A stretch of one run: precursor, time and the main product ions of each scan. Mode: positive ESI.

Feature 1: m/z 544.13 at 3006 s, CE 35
197.05 30
214.94 91
294.99 203
348.13 405
393.08 93
411.06 35
428.23 23
429.02 55
460.94 78
498.61 24
508.51 44
525.95 999

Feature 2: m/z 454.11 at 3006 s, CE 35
170.02 31
188.10 38
210.99 158
251.00 999
284.94 376
287.19 24
291.16 91
305.11 101
325.04 827
340.08 72
362.09 25
379.08 153
380.04 469
397.41 30
425.96 35
427.51 30
435.35 30
436.34 73

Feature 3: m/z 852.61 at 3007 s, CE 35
401.33 118
541.36 421
660.82 166
723.29 81
754.54 109
765.34 146
778.06 437
796.04 475
805.89 501
806.81 265
814.88 705
824.44 497
834.26 386
841.04 999
852.74 487

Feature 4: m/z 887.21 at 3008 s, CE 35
409.42 385
422.47 316
500.05 307
562.35 169
635.67 262
706.21 122
772.38 199
826.35 327
858.57 261
868.10 216
869.48 999

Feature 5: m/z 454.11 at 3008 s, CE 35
170.06 43
177.11 48
183.11 88
210.84 74
217.08 58
251.02 952
284.96 227
291.01 145
304.94 75
325.07 999
340.11 215
350.89 58
379.07 134
380.23 784
418.36 50
436.13 52
437.51 58
445.84 58

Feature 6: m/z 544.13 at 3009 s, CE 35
181.17 25
196.93 68
214.94 123
246.82 34
294.87 293
312.85 24
348.15 331
393.12 135
411.01 75
428.89 60
460.92 152
491.00 36
498.93 30
508.81 99
525.93 999

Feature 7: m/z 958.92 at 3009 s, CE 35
344.06 724
490.03 318
509.33 385
547.40 401
550.10 278
566.10 620
593.20 439
634.63 437
722.26 301
801.47 859
858.25 358
859.14 258
886.70 660
930.38 217
941.67 480
959.14 999

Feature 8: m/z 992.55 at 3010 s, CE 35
598.20 463
691.39 779
830.22 483
877.09 400
895.46 251
927.90 969
959.65 874
974.43 999

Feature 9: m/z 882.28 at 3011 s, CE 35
429.47 835
596.24 228
783.57 999
833.34 445
853.68 237
863.38 560

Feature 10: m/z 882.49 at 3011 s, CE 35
709.45 999
864.68 523

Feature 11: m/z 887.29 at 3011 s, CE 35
381.52 593
423.21 612
449.77 305
495.29 592
498.37 407
545.19 999
548.60 225
594.47 776
627.45 758
688.33 504
725.33 512
769.54 715
808.15 612
846.23 182
858.86 695

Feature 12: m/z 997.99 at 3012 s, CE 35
476.51 698
556.63 229
660.72 551
673.34 745
692.59 154
700.38 165
804.70 249
805.36 755
835.66 250
868.09 106
876.60 999
888.60 429
901.44 298
974.40 486
975.38 547
980.48 238
985.83 496

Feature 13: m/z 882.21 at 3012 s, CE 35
360.99 421
429.05 225
457.38 797
623.11 149
675.86 270
692.75 138
784.14 601
857.54 557
863.55 999
864.42 541

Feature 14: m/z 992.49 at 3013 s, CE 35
350.22 258
561.41 792
782.26 965
785.90 305
819.27 193
935.82 411
948.98 999

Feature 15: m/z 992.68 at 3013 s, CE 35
579.19 502
831.31 195
877.82 499
910.37 999
948.68 180
964.02 439

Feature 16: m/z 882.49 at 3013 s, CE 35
457.20 999
637.20 319
685.34 968
688.30 585
838.70 742

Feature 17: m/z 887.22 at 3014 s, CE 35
476.28 152
545.36 291
574.11 306
589.39 594
677.24 245
690.60 569
748.86 999
787.61 382
812.94 352
843.51 477
869.03 710

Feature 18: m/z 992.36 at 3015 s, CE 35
650.07 274
664.04 529
668.38 310
795.82 76
863.81 209
875.26 294
876.82 218
885.20 999
919.46 334
945.31 328
964.43 402
973.19 218
973.92 152

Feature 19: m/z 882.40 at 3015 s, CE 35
508.29 267
530.54 986
563.01 406
585.49 772
600.57 957
667.82 604
686.85 999
721.38 502
727.45 335
761.60 269
768.37 925
791.54 166
837.46 907
851.48 236

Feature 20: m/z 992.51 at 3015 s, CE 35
669.51 327
692.40 217
734.97 170
776.15 218
802.12 999
963.61 344

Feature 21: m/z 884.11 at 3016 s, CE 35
363.41 885
470.90 634
490.35 206
505.19 431
670.64 999
784.45 205
812.08 530
837.44 752
856.28 599

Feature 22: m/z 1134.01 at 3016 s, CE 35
488.31 947
509.36 536
690.62 533
705.65 999
707.75 506
1051.59 929
1071.41 534

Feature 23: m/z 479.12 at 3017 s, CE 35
317.16 999
435.18 23
461.16 35

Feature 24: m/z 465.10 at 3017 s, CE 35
303.00 999

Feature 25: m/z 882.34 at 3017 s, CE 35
541.76 756
572.92 957
582.45 552
700.84 999
721.99 897
749.53 249
775.53 249
850.57 928
852.50 841
863.44 654
864.81 726

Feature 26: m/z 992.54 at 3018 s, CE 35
760.61 999
800.87 460
817.59 760
915.88 853
960.74 977
974.23 875

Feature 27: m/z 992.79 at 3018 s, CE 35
484.44 129
783.43 185
831.23 388
832.86 147
871.02 999
933.27 203

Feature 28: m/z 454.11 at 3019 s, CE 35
161.89 33
178.91 89
201.98 67
219.04 999
251.04 134
273.04 23
285.12 21
308.13 120
324.29 21
325.00 408
348.14 451
379.05 93
380.15 72
436.04 33

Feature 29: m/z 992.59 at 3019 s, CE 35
274.71 190
579.16 458
734.68 498
795.50 257
879.68 353
955.01 625
956.74 397
965.09 430
974.57 999

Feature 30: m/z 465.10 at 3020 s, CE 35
303.07 999

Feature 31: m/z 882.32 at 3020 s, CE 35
441.25 385
497.31 999
529.25 588
628.83 588
683.51 429
686.24 627
687.98 672
709.45 610
753.55 769
798.73 906
827.51 293
863.75 805
865.12 838

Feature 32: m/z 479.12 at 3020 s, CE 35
317.18 999
435.23 20
461.08 38

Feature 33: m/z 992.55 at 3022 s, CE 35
478.20 322
580.49 536
777.63 259
778.68 633
804.71 152
834.58 723
880.00 291
914.07 673
963.70 570
974.07 999
974.94 199

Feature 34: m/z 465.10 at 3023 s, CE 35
303.06 999

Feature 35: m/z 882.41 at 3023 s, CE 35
428.11 559
551.20 194
643.53 288
720.62 194
760.62 484
775.81 194
814.09 999
835.46 220
863.93 333
873.20 236

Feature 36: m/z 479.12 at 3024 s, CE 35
317.13 999
372.11 35
400.57 22
461.00 85

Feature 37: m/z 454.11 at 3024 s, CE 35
179.02 75
179.92 60
201.93 76
218.97 999
220.02 893
250.96 114
252.03 106
273.94 31
308.10 73
309.17 158
324.86 279
325.99 466
348.11 306
349.12 537
380.10 123
381.11 86
436.46 27
437.13 29

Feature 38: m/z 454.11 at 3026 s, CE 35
179.03 89
180.01 48
201.97 83
203.06 48
219.00 999
219.98 907
250.97 76
251.99 68
308.08 87
309.16 143
324.85 219
325.87 483
348.08 211
349.10 599
379.12 34
380.01 117
381.02 82
437.17 34

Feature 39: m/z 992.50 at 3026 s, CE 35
448.06 212
491.56 745
494.24 310
513.92 999
562.31 231
580.07 232
760.55 567
945.19 515
955.06 266
974.68 319

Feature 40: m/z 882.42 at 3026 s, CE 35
595.47 222
668.29 186
727.70 168
734.01 266
753.16 170
758.91 329
768.47 115
785.24 160
815.18 547
835.92 106
842.02 999
854.84 258
860.05 318
861.73 248
864.32 106
865.61 539
868.26 376
870.85 257

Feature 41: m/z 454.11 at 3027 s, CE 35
178.99 84
181.04 46
201.99 76
219.00 999
219.98 146
221.02 512
251.11 53
253.17 82
308.09 113
310.02 79
325.00 37
326.19 106
326.98 536
348.15 392
349.11 58
350.08 310
381.01 102
382.05 76

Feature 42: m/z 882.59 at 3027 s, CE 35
668.35 347
690.28 999
779.63 376
806.31 226
808.33 472
825.57 441
838.30 421
864.16 259

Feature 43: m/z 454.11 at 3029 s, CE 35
178.97 97
179.98 60
201.94 92
202.99 66
218.99 999
220.10 852
251.03 86
252.06 118
308.04 123
309.13 157
324.86 205
325.92 514
331.07 35
348.09 180
349.09 662
380.06 97
381.20 73
437.17 43

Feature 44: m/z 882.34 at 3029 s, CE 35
311.22 385
458.17 403
459.38 255
478.37 370
741.48 173
753.15 387
785.20 999
838.07 170

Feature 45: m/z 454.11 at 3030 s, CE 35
179.01 124
180.91 45
201.87 72
219.02 999
220.10 132
221.08 473
251.01 56
252.99 111
308.08 138
310.17 90
326.41 267
327.07 349
348.18 452
349.30 83
350.17 279
380.24 49
381.05 151
382.13 64

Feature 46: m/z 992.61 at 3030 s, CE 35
375.24 716
679.30 812
742.67 584
752.31 354
777.80 479
794.67 730
796.65 249
849.91 401
858.87 249
956.60 999
960.28 249
961.59 422
963.24 732
974.11 249
977.41 980

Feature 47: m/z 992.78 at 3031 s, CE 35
493.33 351
666.32 212
792.65 511
796.74 830
830.94 779
893.43 185
907.54 266
933.45 999
956.55 688
960.47 455
964.83 350
974.59 252

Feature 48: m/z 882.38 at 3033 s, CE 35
328.47 137
670.37 310
704.57 607
711.15 173
768.60 235
798.98 275
838.46 999
863.50 369

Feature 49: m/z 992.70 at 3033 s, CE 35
563.48 118
778.53 214
835.14 414
840.55 285
859.49 234
877.52 71
927.27 206
964.73 333
974.74 346
982.47 999

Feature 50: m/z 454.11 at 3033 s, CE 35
179.10 57
201.91 65
219.01 999
219.93 99
220.97 537
251.02 72
252.24 40
252.98 53
308.10 155
310.16 106
326.87 573
340.05 59
348.15 332
349.30 98
350.18 243
381.16 144
382.15 84
437.98 39

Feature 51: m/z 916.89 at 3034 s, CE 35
690.51 120
787.26 999
876.33 325
888.70 378

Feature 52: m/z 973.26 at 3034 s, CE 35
336.38 226
436.30 139
587.12 605
662.62 621
690.40 479
732.43 356
776.73 999
777.39 408
859.55 818
870.67 353
874.44 296
927.73 800
937.84 536
944.68 595
945.52 794
954.43 620
973.49 810

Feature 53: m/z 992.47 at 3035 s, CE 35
796.21 796
863.51 708
868.30 897
889.26 812
930.52 999

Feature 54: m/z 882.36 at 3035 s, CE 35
266.08 546
597.27 823
685.06 871
759.62 415
797.74 999
799.22 724
854.05 815
864.47 508

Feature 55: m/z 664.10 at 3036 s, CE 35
445.07 22
516.92 43
645.98 999

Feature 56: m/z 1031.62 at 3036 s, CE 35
510.62 297
538.30 839
608.80 554
649.17 728
706.98 188
722.51 397
795.19 311
817.70 229
834.73 397
888.27 189
987.51 352
1003.81 276
1013.29 999
1014.05 309
1031.44 202

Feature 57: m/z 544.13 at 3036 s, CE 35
197.02 67
214.96 98
219.02 30
294.94 141
312.87 31
348.16 260
393.02 141
411.09 68
413.91 27
428.54 112
429.23 37
460.99 48
499.06 36
525.95 999

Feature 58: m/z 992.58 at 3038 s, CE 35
412.96 433
682.39 440
776.35 636
794.53 653
818.66 544
830.03 565
927.40 999

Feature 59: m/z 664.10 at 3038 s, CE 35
516.92 31
645.98 999

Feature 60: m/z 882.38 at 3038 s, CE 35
720.24 445
753.31 491
785.42 584
802.62 999
808.67 776
820.54 389
835.75 689
874.59 696

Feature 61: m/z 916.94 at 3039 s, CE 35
311.88 599
603.47 563
702.48 570
786.88 999
787.49 842
801.38 664
810.43 942
888.49 733
890.13 530

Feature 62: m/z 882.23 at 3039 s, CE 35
494.43 403
543.26 63
560.49 177
582.41 88
655.05 338
660.43 129
671.24 120
773.56 341
783.96 839
810.11 193
823.29 290
832.55 999
851.80 152
863.46 282
864.41 333
873.58 647

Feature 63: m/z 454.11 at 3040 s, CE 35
161.93 27
179.03 77
201.97 50
219.03 999
251.04 88
308.15 120
324.84 513
348.11 390
379.03 54
380.10 82
435.93 31

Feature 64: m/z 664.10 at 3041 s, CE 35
516.91 36
645.95 999

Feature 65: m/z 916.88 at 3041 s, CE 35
522.64 659
591.17 213
607.42 461
720.49 229
753.31 567
754.24 297
785.82 387
788.45 167
826.26 470
848.45 582
899.40 999

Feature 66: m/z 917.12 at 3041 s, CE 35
566.21 246
573.43 276
673.44 173
755.14 262
765.94 246
898.45 999
899.09 378

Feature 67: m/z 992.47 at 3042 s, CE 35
414.98 833
457.17 390
734.08 232
760.86 389
777.31 652
795.30 999
946.27 637

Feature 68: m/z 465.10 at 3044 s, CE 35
303.06 999

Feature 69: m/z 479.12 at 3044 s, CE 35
317.04 999
349.33 21
388.90 31
460.33 61

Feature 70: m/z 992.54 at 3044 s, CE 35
563.24 255
668.37 120
679.57 186
681.51 215
690.11 233
795.48 999
830.23 113
885.81 237
918.67 495
965.40 315
972.73 466
975.42 388

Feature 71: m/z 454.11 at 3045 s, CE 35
146.94 25
161.90 44
178.94 114
202.04 100
219.09 999
221.85 24
250.96 75
308.12 131
324.99 421
348.13 372
378.97 89
380.16 67
418.40 32
435.43 23
436.33 28

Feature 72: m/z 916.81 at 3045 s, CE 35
265.25 190
399.41 119
519.98 999
588.34 383
658.23 163
664.52 174
684.31 108
739.03 130
832.22 427
888.49 119
892.00 819
898.33 287
900.09 394

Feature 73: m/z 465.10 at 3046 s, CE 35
303.05 999

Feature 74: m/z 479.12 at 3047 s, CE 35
317.08 999
369.64 25
389.24 25
442.96 24
460.29 34
461.38 37

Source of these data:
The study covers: Daucus carota, Capsicum annuum, Malus pumila, Brassica oleracea var. italica
Acquired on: LTQ-FT (Thermo Fisher Scientific)
This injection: isolate: KDRI2022_SE62_KP012; tissue: peeled bulb; organism: Allium cepa
Study: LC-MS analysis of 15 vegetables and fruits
